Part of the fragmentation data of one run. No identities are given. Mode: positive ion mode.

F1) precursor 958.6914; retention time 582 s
    117.0906 (26)
    175.1289 (20)
    337.1017 (15)
    389.2583 (19)
    447.2942 (16)
    505.3337 (22)
    563.3789 (17)
    621.4197 (29)
    679.4588 (33)
    680.4676 (16)
    737.5071 (17)
    795.5492 (39)
    796.5455 (17)
    853.5925 (36)
    955.7088 (15)
    956.7254 (15)
    957.1789 (29)
    958.6938 (100)

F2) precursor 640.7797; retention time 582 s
    81.0333 (30)
    117.0908 (63)
    186.1229 (47)
    215.1413 (28)
    244.1665 (55)
    247.8273 (35)
    273.1875 (57)
    305.8735 (35)
    325.2006 (30)
    337.1015 (26)
    389.2520 (54)
    438.2870 (44)
    447.2944 (46)
    496.3363 (43)
    637.7441 (25)
    638.0977 (79)
    638.4258 (100)
    638.7604 (61)

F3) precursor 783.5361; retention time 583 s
    87.0449 (10)
    117.0922 (6)
    184.0716 (5)
    186.1227 (9)
    187.0390 (7)
    233.1751 (5)
    364.2464 (6)
    389.2495 (10)
    505.3442 (5)
    525.8510 (6)
    621.4231 (8)
    737.5027 (8)
    780.5242 (7)
    781.2018 (6)
    781.5416 (11)
    781.6522 (5)
    781.8913 (19)
    783.5366 (100)

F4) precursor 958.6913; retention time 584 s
    87.0437 (7)
    99.0801 (6)
    117.0908 (6)
    175.1311 (6)
    505.3393 (9)
    563.3781 (10)
    621.4233 (13)
    679.4603 (10)
    680.4620 (7)
    737.5055 (15)
    795.5432 (9)
    853.5933 (8)
    911.6293 (6)
    955.7161 (10)
    956.2144 (9)
    956.7064 (6)
    957.1736 (13)
    958.6899 (100)

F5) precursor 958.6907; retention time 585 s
    117.0900 (9)
    175.1338 (5)
    389.2559 (5)
    447.2935 (9)
    505.3380 (11)
    563.3787 (11)
    621.4219 (11)
    679.4595 (12)
    737.5070 (13)
    738.5011 (6)
    795.5472 (12)
    853.5848 (10)
    911.6301 (6)
    955.7164 (7)
    956.2134 (11)
    956.7224 (6)
    957.1721 (8)
    958.6922 (100)

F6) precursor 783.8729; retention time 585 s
    117.0896 (5)
    186.1251 (4)
    187.0391 (3)
    313.2009 (3)
    389.2547 (3)
    438.2913 (4)
    447.2922 (3)
    467.3087 (6)
    496.3331 (4)
    506.3529 (3)
    563.3716 (3)
    621.4249 (4)
    679.4653 (3)
    781.2279 (3)
    781.5483 (5)
    781.8837 (19)
    782.2225 (17)
    783.8748 (100)

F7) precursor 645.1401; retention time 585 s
    117.0905 (100)
    186.1251 (65)
    215.1466 (60)
    244.1665 (55)
    267.1773 (69)
    273.1879 (37)
    305.8731 (38)
    313.1989 (37)
    331.2109 (40)
    438.2873 (51)
    438.7913 (44)
    447.2914 (66)
    467.3061 (52)
    496.3351 (37)
    505.3333 (78)
    563.3756 (49)
    621.4221 (62)
    622.4254 (37)

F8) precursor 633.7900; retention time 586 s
    87.0429 (60)
    108.0866 (34)
    115.0753 (53)
    117.0904 (100)
    137.1079 (35)
    157.1210 (21)
    166.1291 (52)
    175.1346 (35)
    186.1246 (30)
    195.8077 (17)
    215.1487 (68)
    233.1746 (45)
    331.2247 (23)
    389.2476 (21)
    447.2956 (28)
    505.3321 (30)
    631.3992 (23)
    631.4903 (17)

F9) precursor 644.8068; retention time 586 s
    99.0805 (56)
    117.0914 (100)
    175.1318 (58)
    215.1448 (52)
    244.1648 (58)
    247.8303 (83)
    248.1628 (51)
    267.1783 (80)
    273.1867 (58)
    389.2502 (75)
    409.2699 (56)
    438.2899 (67)
    438.7904 (57)
    447.2919 (62)
    467.3090 (79)
    505.3344 (68)
    563.3787 (72)
    621.4191 (56)

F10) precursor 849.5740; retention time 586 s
    99.0818 (9)
    117.0876 (9)
    157.1240 (7)
    235.1638 (6)
    305.9305 (5)
    337.1096 (6)
    365.1328 (5)
    533.3387 (5)
    648.1087 (5)
    783.1945 (5)
    808.0100 (21)
    826.5862 (6)
    827.0784 (7)
    846.8961 (6)
    847.0905 (21)
    847.6140 (23)
    847.6881 (14)
    849.5794 (100)

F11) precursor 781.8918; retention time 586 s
    87.0435 (42)
    115.0780 (24)
    175.1339 (23)
    389.2596 (30)
    438.7927 (30)
    447.2948 (30)
    467.3055 (35)
    496.3345 (28)
    525.3642 (29)
    525.8494 (25)
    554.3774 (38)
    563.3689 (23)
    679.4699 (23)
    737.4960 (40)
    776.2189 (24)
    777.5464 (27)
    779.5195 (55)
    781.8849 (100)

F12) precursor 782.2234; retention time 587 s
    117.0923 (69)
    157.1060 (32)
    186.1190 (53)
    267.1788 (33)
    325.2190 (31)
    389.2514 (31)
    438.2824 (63)
    505.3376 (64)
    525.3564 (46)
    583.3917 (33)
    612.4026 (33)
    621.4202 (32)
    679.4562 (56)
    737.4899 (44)
    779.5011 (37)
    780.5214 (38)
    780.5646 (46)
    782.2255 (100)

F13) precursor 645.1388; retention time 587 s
    81.0309 (62)
    99.0801 (50)
    117.0916 (85)
    157.1218 (54)
    186.1228 (53)
    247.8311 (86)
    267.1804 (99)
    273.1867 (58)
    325.2173 (51)
    331.2102 (53)
    389.2543 (69)
    409.2679 (52)
    438.2854 (49)
    447.2929 (100)
    467.8147 (45)
    505.3331 (87)
    563.3778 (68)
    621.4146 (53)

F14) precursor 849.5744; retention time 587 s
    115.0763 (7)
    117.0880 (7)
    157.1215 (8)
    233.1748 (5)
    247.8333 (5)
    365.1319 (6)
    429.2886 (6)
    805.5220 (6)
    807.9965 (16)
    808.9949 (6)
    826.5732 (9)
    827.0789 (10)
    827.5735 (9)
    846.5977 (5)
    847.1063 (24)
    847.5969 (39)
    847.6733 (11)
    849.5789 (100)

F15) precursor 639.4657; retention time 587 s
    81.0302 (68)
    99.0799 (34)
    117.0912 (100)
    175.1343 (57)
    186.1242 (40)
    215.1488 (46)
    233.1734 (44)
    244.1679 (35)
    247.8292 (90)
    267.1764 (51)
    273.1888 (45)
    389.2540 (40)
    409.2686 (77)
    438.2899 (73)
    438.7890 (38)
    447.2911 (66)
    467.3081 (60)
    505.3321 (45)

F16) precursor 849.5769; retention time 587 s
    190.9113 (6)
    273.1937 (5)
    295.1866 (6)
    337.1079 (7)
    352.2545 (6)
    648.1233 (5)
    648.4553 (6)
    675.9791 (5)
    808.0029 (23)
    826.5703 (9)
    827.0667 (5)
    845.5107 (8)
    845.6644 (7)
    847.0956 (31)
    847.2547 (8)
    847.6022 (32)
    847.6951 (6)
    849.5755 (100)

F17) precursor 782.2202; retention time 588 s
    87.0440 (66)
    117.0900 (58)
    157.1224 (35)
    175.1295 (45)
    186.1240 (35)
    215.1446 (39)
    233.1762 (55)
    313.2027 (31)
    447.2910 (47)
    467.3116 (44)
    554.3671 (32)
    554.8623 (32)
    563.3765 (59)
    621.4274 (37)
    737.5118 (40)
    779.5298 (37)
    780.5749 (55)
    782.2231 (100)

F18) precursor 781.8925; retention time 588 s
    81.0312 (22)
    87.0434 (43)
    117.0911 (14)
    175.1316 (23)
    186.1247 (14)
    233.1796 (28)
    247.8333 (20)
    255.1572 (16)
    363.9226 (18)
    438.2913 (14)
    447.3029 (13)
    505.3299 (17)
    525.3541 (16)
    641.4437 (17)
    679.4571 (19)
    737.4988 (20)
    779.5162 (17)
    781.8905 (100)

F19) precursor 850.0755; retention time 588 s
    99.0815 (11)
    131.0353 (6)
    157.1223 (10)
    175.1407 (5)
    235.1533 (5)
    363.2006 (5)
    607.3929 (6)
    808.0089 (24)
    809.0458 (6)
    826.5669 (5)
    827.0829 (6)
    827.5782 (5)
    846.5720 (6)
    847.1072 (17)
    847.6048 (30)
    847.6808 (7)
    848.1042 (18)
    850.0754 (100)

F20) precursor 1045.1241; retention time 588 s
    337.1083 (4)
    959.6340 (15)
    960.1318 (18)
    960.5829 (5)
    960.6647 (100)
    961.0751 (6)
    961.1709 (72)
    961.5574 (3)
    961.6661 (44)
    962.1674 (20)
    962.6736 (10)
    963.1755 (4)
    1041.1788 (5)
    1041.6792 (3)

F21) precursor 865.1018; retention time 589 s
    88.0454 (9)
    99.0797 (10)
    233.1761 (12)
    251.1383 (9)
    365.1418 (14)
    533.2496 (11)
    785.4962 (9)
    786.5381 (9)
    860.5815 (15)
    860.9217 (11)
    861.2487 (29)
    861.5856 (12)
    862.1141 (22)
    862.6158 (29)
    863.0326 (11)
    863.1326 (14)
    863.5610 (32)
    865.1074 (100)

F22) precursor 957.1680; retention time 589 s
    87.0432 (44)
    117.0905 (34)
    157.1218 (21)
    175.1343 (27)
    389.2501 (20)
    447.2956 (32)
    505.3384 (54)
    563.3755 (48)
    621.4232 (39)
    679.4665 (47)
    737.5044 (48)
    795.5433 (34)
    853.5815 (27)
    911.6285 (25)
    936.6351 (32)
    937.1353 (24)
    955.1896 (21)
    957.1667 (100)

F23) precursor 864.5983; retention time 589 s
    99.0803 (11)
    117.0890 (7)
    145.0857 (9)
    233.1789 (9)
    337.1051 (14)
    447.2923 (9)
    783.5311 (9)
    785.5284 (12)
    841.9144 (9)
    860.2447 (12)
    860.5845 (17)
    860.9251 (37)
    861.2558 (22)
    861.4824 (10)
    861.5819 (27)
    862.1217 (11)
    862.6145 (23)
    864.5995 (100)

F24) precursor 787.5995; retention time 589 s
    187.0360 (7)
    783.5380 (42)
    783.8735 (100)
    784.2107 (68)
    784.5449 (52)
    784.8834 (13)
    785.2136 (6)
    785.5445 (15)
    786.0275 (11)
    787.6021 (14)

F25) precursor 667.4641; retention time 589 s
    77.0582 (44)
    87.0421 (66)
    101.0964 (47)
    175.1360 (80)
    279.1662 (48)
    282.2762 (65)
    300.2894 (90)
    365.1416 (43)
    554.8723 (51)
    647.6512 (62)
    648.1136 (100)
    648.4460 (73)
    648.7963 (47)
    650.6487 (50)
    651.6502 (49)
    664.4725 (70)
    664.6318 (62)
    665.6362 (86)

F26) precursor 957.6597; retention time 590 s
    87.0433 (26)
    99.0803 (18)
    117.0923 (17)
    175.1336 (15)
    389.2516 (15)
    447.2929 (15)
    505.3343 (17)
    563.3791 (24)
    621.4151 (19)
    679.4591 (17)
    737.5037 (27)
    795.5430 (21)
    853.5895 (17)
    936.6324 (14)
    937.1368 (21)
    937.6434 (16)
    955.7095 (20)
    957.6655 (100)

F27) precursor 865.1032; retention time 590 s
    87.0450 (8)
    175.1353 (4)
    190.9017 (5)
    351.2405 (5)
    365.1301 (4)
    563.3958 (5)
    576.7302 (6)
    593.2867 (7)
    786.0845 (5)
    860.9007 (8)
    861.2637 (11)
    861.6008 (6)
    861.9234 (5)
    862.1116 (12)
    862.6217 (8)
    863.1176 (7)
    863.5696 (25)
    865.1012 (100)

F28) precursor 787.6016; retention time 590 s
    187.0366 (8)
    783.1622 (3)
    783.5422 (51)
    783.8762 (100)
    784.2073 (82)
    784.3110 (4)
    784.5436 (39)
    784.8784 (12)
    785.2134 (8)
    785.5117 (15)
    786.0421 (11)
    787.6003 (20)

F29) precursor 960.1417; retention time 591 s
    87.0439 (10)
    99.0813 (4)
    117.0903 (5)
    175.1339 (5)
    505.3369 (5)
    621.4243 (6)
    679.4664 (6)
    737.5071 (4)
    795.5406 (6)
    853.5793 (5)
    936.6348 (6)
    937.1436 (6)
    937.6403 (8)
    956.2102 (5)
    957.1630 (27)
    957.6656 (30)
    958.1879 (43)
    960.1426 (100)

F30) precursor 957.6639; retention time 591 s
    87.0437 (25)
    99.0797 (15)
    117.0901 (24)
    447.2990 (24)
    505.3296 (31)
    563.3773 (25)
    621.4242 (23)
    679.4587 (32)
    737.5057 (34)
    795.5425 (25)
    853.5931 (27)
    936.6379 (29)
    937.1536 (31)
    937.6447 (24)
    954.6830 (19)
    955.1951 (23)
    955.7030 (20)
    957.6652 (100)

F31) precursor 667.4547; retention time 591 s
    81.0322 (11)
    87.0457 (12)
    99.0792 (11)
    117.0913 (6)
    200.1220 (8)
    247.8358 (6)
    281.9256 (6)
    325.1986 (7)
    365.1361 (11)
    545.3789 (5)
    561.3594 (7)
    648.4485 (9)
    648.7722 (7)
    650.6624 (6)
    652.6381 (7)
    664.1328 (6)
    664.4719 (11)
    667.4572 (100)

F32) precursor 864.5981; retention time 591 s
    99.0803 (5)
    101.0699 (7)
    115.0725 (7)
    157.1212 (5)
    190.9046 (5)
    206.1424 (7)
    365.1342 (8)
    475.2964 (5)
    860.2393 (17)
    860.5908 (21)
    860.9180 (17)
    860.9817 (5)
    861.2549 (19)
    861.5942 (7)
    862.0551 (6)
    862.1390 (12)
    862.6290 (28)
    864.5986 (100)

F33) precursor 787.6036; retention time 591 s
    187.0368 (11)
    783.5410 (55)
    783.8740 (97)
    784.2078 (100)
    784.5462 (38)
    784.8867 (15)
    785.2116 (10)
    785.5385 (12)
    786.0300 (9)
    787.5999 (16)

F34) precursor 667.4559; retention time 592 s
    117.0925 (5)
    186.1258 (6)
    215.1418 (5)
    325.2161 (5)
    337.1083 (6)
    365.1408 (8)
    387.2556 (6)
    390.2656 (7)
    496.3228 (5)
    648.7867 (13)
    660.1255 (6)
    664.4742 (8)
    665.3573 (7)
    665.4838 (5)
    665.5729 (5)
    665.7912 (7)
    665.9542 (6)
    667.4547 (100)

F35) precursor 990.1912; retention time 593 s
    87.0457 (5)
    115.0723 (3)
    206.1388 (4)
    274.1930 (3)
    679.4526 (3)
    959.6520 (5)
    960.1488 (3)
    960.6660 (6)
    961.1675 (4)
    986.2087 (10)
    986.6973 (10)
    987.2189 (22)
    987.7135 (18)
    988.1896 (5)
    988.2408 (7)
    988.5467 (3)
    988.6777 (33)
    990.1926 (100)

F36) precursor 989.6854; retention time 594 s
    87.0437 (3)
    117.0933 (7)
    447.2972 (4)
    505.3372 (3)
    563.3804 (5)
    619.3959 (3)
    677.4265 (3)
    679.4587 (4)
    737.5017 (3)
    795.5352 (6)
    894.6219 (3)
    959.6359 (3)
    961.6597 (2)
    986.7039 (6)
    987.2146 (12)
    987.7126 (17)
    988.1516 (3)
    989.6838 (100)

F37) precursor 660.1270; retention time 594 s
    81.0294 (19)
    99.0826 (12)
    115.0748 (11)
    117.0890 (15)
    157.1173 (12)
    175.1320 (23)
    186.1201 (11)
    445.2783 (14)
    447.2870 (12)
    467.3066 (22)
    496.3363 (12)
    505.3366 (20)
    657.1077 (16)
    657.3797 (13)
    657.4407 (100)
    657.7736 (58)
    658.1108 (32)
    658.4373 (15)

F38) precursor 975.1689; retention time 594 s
    81.0290 (7)
    87.0406 (17)
    99.0801 (6)
    115.0758 (11)
    175.1331 (8)
    233.1800 (5)
    302.2071 (7)
    305.8706 (5)
    679.4636 (12)
    765.5298 (7)
    918.9615 (8)
    951.6599 (6)
    952.1434 (9)
    972.1843 (28)
    972.6943 (19)
    973.2141 (14)
    973.6559 (16)
    975.1651 (100)

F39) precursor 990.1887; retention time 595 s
    117.0901 (5)
    447.2982 (3)
    621.4249 (4)
    679.4592 (5)
    737.4816 (2)
    737.5157 (3)
    795.5337 (2)
    853.5793 (2)
    911.6278 (2)
    961.6696 (2)
    986.2008 (3)
    986.7078 (6)
    987.1442 (3)
    987.2106 (10)
    987.7169 (11)
    988.2135 (10)
    988.6782 (31)
    990.1915 (100)

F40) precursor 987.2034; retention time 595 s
    99.0796 (16)
    117.0913 (24)
    158.9643 (13)
    197.1184 (13)
    313.1959 (13)
    389.2542 (15)
    505.3319 (20)
    563.3734 (32)
    621.4121 (34)
    679.4609 (30)
    737.4997 (25)
    738.5070 (21)
    793.5365 (28)
    795.5356 (25)
    853.6016 (19)
    901.5881 (13)
    984.7740 (13)
    987.2100 (100)

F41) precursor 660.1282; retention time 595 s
    81.0332 (13)
    99.0801 (13)
    101.0960 (14)
    117.0918 (19)
    233.1734 (19)
    247.8312 (26)
    267.1797 (12)
    302.2063 (14)
    309.2787 (16)
    438.2911 (20)
    467.3066 (13)
    563.3706 (12)
    563.3957 (12)
    657.1155 (14)
    657.4388 (94)
    657.7743 (100)
    658.0991 (42)
    658.4393 (17)

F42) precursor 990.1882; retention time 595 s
    175.1322 (1)
    331.2342 (1)
    337.1055 (1)
    447.2934 (1)
    563.3839 (2)
    679.4572 (3)
    737.5009 (1)
    795.5466 (2)
    853.5674 (2)
    961.1594 (1)
    969.6530 (1)
    986.1975 (4)
    986.6977 (4)
    987.2146 (15)
    987.7150 (17)
    988.2167 (8)
    988.6808 (25)
    990.1902 (100)

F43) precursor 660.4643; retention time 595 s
    81.0309 (16)
    115.0750 (13)
    117.0915 (39)
    157.1048 (16)
    175.1346 (15)
    186.1266 (31)
    247.8297 (25)
    267.1753 (20)
    273.1894 (14)
    389.2448 (14)
    409.2702 (19)
    447.3021 (16)
    467.3083 (27)
    496.3354 (14)
    657.4412 (94)
    657.7739 (100)
    658.1097 (65)
    658.4419 (23)

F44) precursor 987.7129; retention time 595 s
    87.0453 (9)
    99.0788 (24)
    117.0907 (18)
    175.1331 (9)
    337.0965 (12)
    447.2963 (16)
    505.3385 (10)
    677.4470 (8)
    679.4489 (16)
    737.5155 (12)
    738.5073 (9)
    793.5309 (10)
    795.5443 (28)
    853.5913 (24)
    902.0976 (12)
    937.1427 (8)
    978.7051 (19)
    987.7094 (100)

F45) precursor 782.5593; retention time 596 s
    99.0799 (34)
    117.0923 (28)
    186.1257 (30)
    187.0366 (37)
    233.1720 (28)
    344.8984 (24)
    380.2486 (28)
    389.2593 (31)
    409.7689 (28)
    438.7859 (24)
    447.3006 (36)
    525.3521 (43)
    612.4153 (33)
    621.4199 (33)
    679.4547 (38)
    737.5039 (28)
    738.4967 (26)
    782.5576 (100)

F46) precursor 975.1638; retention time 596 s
    99.0797 (7)
    117.0905 (10)
    175.1302 (10)
    273.1898 (7)
    389.2659 (7)
    505.3353 (14)
    534.3782 (9)
    621.4222 (13)
    679.4699 (7)
    680.4730 (8)
    737.4936 (11)
    795.5444 (11)
    952.1697 (10)
    952.6682 (9)
    972.1870 (21)
    972.6793 (11)
    973.1879 (17)
    975.1617 (100)

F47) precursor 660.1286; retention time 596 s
    81.0328 (16)
    87.0436 (16)
    99.0799 (21)
    117.0907 (36)
    157.1237 (19)
    175.1360 (24)
    215.1461 (24)
    244.1668 (30)
    247.8301 (36)
    267.1777 (28)
    389.2546 (17)
    409.7717 (15)
    447.2937 (20)
    505.3282 (25)
    657.4423 (96)
    657.7770 (100)
    658.1108 (87)
    658.4466 (50)

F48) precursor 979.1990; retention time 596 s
    99.0805 (8)
    117.0904 (31)
    175.1282 (17)
    233.1792 (10)
    244.1652 (11)
    291.2213 (12)
    313.2067 (9)
    360.2455 (8)
    476.3343 (9)
    505.3515 (7)
    621.4241 (9)
    737.5048 (12)
    853.5770 (9)
    974.6555 (48)
    975.1661 (100)
    975.6591 (59)
    976.1675 (20)
    976.6808 (9)

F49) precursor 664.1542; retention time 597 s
    81.0308 (43)
    99.0789 (48)
    117.0893 (65)
    175.1311 (47)
    215.1462 (42)
    233.1755 (44)
    244.1664 (44)
    267.1781 (91)
    302.2074 (52)
    305.8736 (100)
    325.2146 (38)
    380.2455 (44)
    389.2524 (46)
    447.2910 (63)
    467.3086 (43)
    505.3369 (60)
    563.3780 (56)
    621.4199 (57)

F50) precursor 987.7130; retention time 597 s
    87.0435 (15)
    117.0914 (24)
    175.1339 (14)
    233.1761 (12)
    447.2932 (14)
    505.3373 (12)
    563.3784 (22)
    621.4167 (26)
    679.4573 (22)
    737.5017 (23)
    795.5390 (21)
    854.5898 (17)
    911.6230 (18)
    984.7274 (18)
    985.2363 (15)
    985.7368 (17)
    986.1799 (26)
    987.7085 (100)

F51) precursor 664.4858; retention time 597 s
    81.0303 (75)
    99.0803 (71)
    117.0904 (52)
    175.1344 (69)
    186.1245 (69)
    233.1752 (80)
    247.8306 (69)
    248.1655 (53)
    286.8603 (47)
    302.2080 (52)
    331.2267 (66)
    389.2504 (100)
    438.2869 (59)
    447.2928 (91)
    467.3062 (49)
    505.3338 (90)
    563.3798 (56)
    621.4256 (67)

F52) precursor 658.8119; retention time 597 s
    81.0315 (68)
    99.0803 (41)
    101.0945 (40)
    117.0901 (49)
    175.1359 (67)
    186.1226 (56)
    227.8133 (39)
    233.1751 (100)
    244.1670 (56)
    247.8317 (82)
    267.1779 (43)
    273.1839 (50)
    305.8772 (58)
    344.9059 (36)
    409.7645 (41)
    438.2845 (45)
    447.2921 (63)
    525.3497 (41)

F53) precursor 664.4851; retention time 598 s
    99.0796 (51)
    117.0909 (74)
    175.1342 (53)
    215.1484 (58)
    233.1743 (61)
    247.8312 (86)
    267.1772 (56)
    305.8743 (61)
    325.2176 (79)
    380.2440 (53)
    389.2569 (56)
    409.2676 (73)
    447.2923 (72)
    467.3136 (70)
    467.8119 (56)
    505.3312 (100)
    563.3766 (80)
    621.4183 (80)

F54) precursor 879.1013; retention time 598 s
    99.0812 (7)
    157.1022 (11)
    157.1276 (12)
    264.1802 (15)
    313.1946 (7)
    337.1068 (24)
    429.2788 (9)
    555.3764 (7)
    835.1052 (8)
    855.5974 (11)
    856.0884 (14)
    856.6009 (13)
    857.6345 (7)
    875.5905 (9)
    876.1252 (33)
    876.6221 (35)
    877.1100 (27)
    879.1027 (100)

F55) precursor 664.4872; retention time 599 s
    81.0312 (51)
    99.0800 (58)
    117.0906 (100)
    186.1246 (65)
    244.1663 (58)
    247.8290 (61)
    267.1796 (55)
    273.1877 (46)
    302.2078 (55)
    305.8706 (65)
    389.2532 (61)
    409.2674 (81)
    438.2853 (56)
    447.2903 (89)
    496.3305 (51)
    505.3308 (84)
    563.3738 (52)
    621.4245 (64)

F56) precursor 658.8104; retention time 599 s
    99.0810 (100)
    117.0910 (84)
    175.1337 (72)
    186.1234 (64)
    244.1651 (58)
    247.8280 (80)
    248.1624 (77)
    267.1774 (69)
    313.1956 (52)
    325.2205 (55)
    380.2485 (59)
    389.2500 (93)
    409.2668 (87)
    409.7679 (48)
    447.2936 (76)
    496.3364 (57)
    496.8320 (48)
    505.3351 (91)

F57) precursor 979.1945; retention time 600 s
    87.0448 (27)
    101.0956 (37)
    117.0900 (78)
    157.1254 (27)
    175.1333 (79)
    215.1404 (29)
    233.1727 (52)
    244.1650 (26)
    273.1863 (52)
    331.2281 (30)
    621.4190 (29)
    737.4965 (30)
    795.5470 (48)
    853.5704 (27)
    974.6621 (54)
    975.1653 (100)
    975.6742 (57)
    976.1680 (51)

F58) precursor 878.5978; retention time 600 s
    157.1284 (6)
    198.9770 (5)
    226.9789 (7)
    353.2297 (6)
    525.3559 (6)
    534.2507 (7)
    584.3948 (5)
    679.4530 (5)
    855.5658 (5)
    856.0992 (16)
    874.1442 (6)
    874.5630 (12)
    874.6083 (8)
    876.1099 (36)
    876.6169 (26)
    876.6887 (14)
    876.9089 (7)
    878.5963 (100)

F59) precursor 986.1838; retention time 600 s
    87.0430 (58)
    117.0906 (45)
    175.1326 (59)
    389.2500 (41)
    447.2910 (56)
    505.3399 (53)
    563.3746 (59)
    621.4148 (96)
    679.4578 (67)
    680.4595 (32)
    737.4977 (63)
    738.5064 (50)
    795.5494 (68)
    853.5922 (71)
    911.6240 (68)
    965.6576 (45)
    966.6734 (46)
    986.1839 (100)

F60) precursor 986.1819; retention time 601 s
    87.0433 (53)
    117.0889 (27)
    203.1273 (19)
    389.2497 (22)
    447.2965 (22)
    563.3769 (38)
    621.4191 (35)
    679.4592 (59)
    737.5003 (60)
    738.4993 (19)
    795.5464 (41)
    796.5505 (27)
    853.5859 (36)
    854.5856 (19)
    911.6307 (19)
    965.6497 (35)
    966.1617 (24)
    986.1890 (100)

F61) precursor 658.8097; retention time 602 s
    81.0309 (61)
    99.0801 (63)
    117.0897 (78)
    175.1322 (77)
    233.1684 (40)
    247.8282 (68)
    305.8756 (43)
    380.2446 (61)
    389.2539 (73)
    409.2657 (46)
    438.2880 (78)
    447.2903 (100)
    467.3084 (78)
    496.3313 (58)
    505.3296 (55)
    525.3575 (44)
    563.3763 (48)
    621.4110 (64)

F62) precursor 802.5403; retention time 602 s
    81.0312 (7)
    87.0417 (26)
    200.1216 (13)
    203.1266 (7)
    315.8916 (7)
    337.1023 (8)
    353.9070 (12)
    525.3495 (13)
    640.9015 (7)
    783.5521 (8)
    783.8826 (17)
    784.8696 (10)
    799.5615 (11)
    799.9263 (10)
    800.5457 (24)
    800.6633 (7)
    800.8855 (57)
    802.5416 (100)

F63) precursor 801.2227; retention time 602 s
    81.0305 (33)
    87.0443 (100)
    117.0907 (27)
    175.1296 (27)
    203.1229 (22)
    229.1401 (22)
    233.1729 (20)
    315.2035 (21)
    434.3474 (23)
    661.4395 (21)
    797.5626 (22)
    797.8791 (33)
    798.5309 (26)
    798.8919 (26)
    799.2393 (22)
    799.5165 (25)
    799.6141 (26)
    801.2167 (82)

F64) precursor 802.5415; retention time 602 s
    81.0288 (9)
    87.0445 (17)
    117.0928 (8)
    175.1344 (16)
    200.1205 (16)
    229.1434 (9)
    337.1116 (11)
    667.4395 (11)
    667.7868 (15)
    782.8594 (8)
    783.5378 (14)
    783.8622 (15)
    784.2080 (10)
    799.5276 (13)
    799.9079 (9)
    800.5491 (42)
    800.8849 (57)
    802.5374 (100)

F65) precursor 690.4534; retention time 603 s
    190.9050 (11)
    191.9066 (9)
    414.3264 (10)
    666.7645 (11)
    667.4592 (83)
    667.7961 (96)
    668.1271 (100)
    668.3878 (10)
    668.4615 (42)
    685.5264 (9)
    686.4559 (12)
    686.7979 (69)
    687.1222 (38)
    687.4569 (29)
    687.8038 (10)
    688.4441 (10)
    688.4975 (9)
    690.4470 (17)

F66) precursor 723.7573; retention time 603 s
    87.0430 (7)
    267.1810 (8)
    337.1024 (12)
    559.3679 (6)
    667.1293 (11)
    667.4568 (100)
    667.7938 (98)
    668.1234 (51)
    668.4562 (27)
    685.4365 (29)
    686.4778 (7)
    720.1417 (11)
    720.4726 (15)
    720.5909 (9)
    721.1429 (6)
    721.5438 (10)
    721.6086 (16)
    723.7566 (6)

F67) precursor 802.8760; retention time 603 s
    81.0292 (12)
    87.0449 (26)
    101.0927 (10)
    200.1251 (10)
    226.9519 (11)
    273.1856 (11)
    554.3704 (9)
    667.7812 (11)
    783.8764 (21)
    784.2074 (16)
    785.2139 (9)
    799.5557 (15)
    800.0140 (11)
    800.5645 (35)
    800.8931 (39)
    801.0371 (11)
    801.2208 (51)
    802.8784 (100)

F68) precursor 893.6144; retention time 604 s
    115.0740 (10)
    157.1037 (8)
    157.1195 (7)
    170.9635 (7)
    244.1685 (7)
    337.0958 (8)
    539.2427 (27)
    540.2479 (16)
    575.3943 (7)
    784.1866 (8)
    817.5757 (8)
    841.5682 (8)
    842.2521 (7)
    858.5880 (8)
    891.1542 (10)
    891.5369 (12)
    891.6412 (25)
    893.6179 (100)

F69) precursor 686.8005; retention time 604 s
    81.0290 (16)
    117.0900 (34)
    186.1293 (16)
    247.8341 (16)
    333.1928 (14)
    371.2437 (16)
    387.2394 (13)
    467.3275 (14)
    641.4327 (17)
    667.4536 (56)
    667.7874 (77)
    668.1340 (32)
    668.4348 (12)
    679.4689 (14)
    683.8192 (12)
    684.4507 (29)
    685.1611 (25)
    686.8027 (100)

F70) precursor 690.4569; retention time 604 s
    87.0447 (15)
    117.0902 (11)
    252.8763 (10)
    286.8634 (10)
    447.3006 (15)
    667.4580 (100)
    667.7914 (84)
    668.1288 (38)
    668.4584 (38)
    681.7467 (10)
    686.4628 (15)
    686.7440 (14)
    686.8018 (66)
    687.0436 (11)
    687.1317 (98)
    687.4716 (60)
    687.8030 (20)
    688.4695 (14)

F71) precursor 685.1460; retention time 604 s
    101.0882 (20)
    157.1199 (22)
    247.1502 (26)
    247.8405 (27)
    329.8671 (20)
    338.1067 (30)
    353.2379 (20)
    367.1473 (21)
    429.2839 (23)
    447.2933 (30)
    495.3308 (26)
    603.4097 (25)
    621.4296 (23)
    667.1133 (27)
    667.4633 (52)
    667.7863 (100)
    668.1262 (25)
    681.5427 (22)

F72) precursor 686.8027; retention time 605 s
    117.0884 (16)
    186.1276 (7)
    218.7780 (6)
    273.1874 (6)
    302.1907 (6)
    409.7235 (6)
    427.2521 (6)
    503.3098 (5)
    504.3238 (5)
    505.3362 (6)
    667.4608 (35)
    667.7844 (40)
    668.1244 (15)
    668.4561 (9)
    669.1179 (8)
    684.4520 (8)
    685.1706 (8)
    686.8015 (100)

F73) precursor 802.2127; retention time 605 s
    87.0452 (73)
    99.0805 (12)
    117.0924 (25)
    118.1040 (10)
    229.1471 (22)
    256.1360 (11)
    261.1668 (14)
    337.1039 (10)
    487.3229 (13)
    619.4058 (14)
    668.1307 (21)
    721.6699 (13)
    755.6186 (10)
    786.8889 (13)
    793.5302 (12)
    795.5469 (11)
    800.5514 (55)
    802.2081 (100)

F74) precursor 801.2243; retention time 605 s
    87.0425 (47)
    117.0931 (25)
    203.1211 (26)
    229.1369 (22)
    233.1732 (30)
    258.1657 (27)
    334.1980 (26)
    421.2286 (22)
    527.0469 (24)
    668.1166 (23)
    743.4698 (24)
    789.5444 (23)
    791.5298 (22)
    795.5442 (27)
    797.5734 (31)
    798.8842 (36)
    799.5478 (52)
    801.2281 (100)

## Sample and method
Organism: Homo sapiens
Acquired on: maXis
Preparation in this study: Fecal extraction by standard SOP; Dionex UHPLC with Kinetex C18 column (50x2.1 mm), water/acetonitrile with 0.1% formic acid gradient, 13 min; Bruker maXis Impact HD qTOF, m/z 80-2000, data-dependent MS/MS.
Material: feces
Study: Danone fermentation study
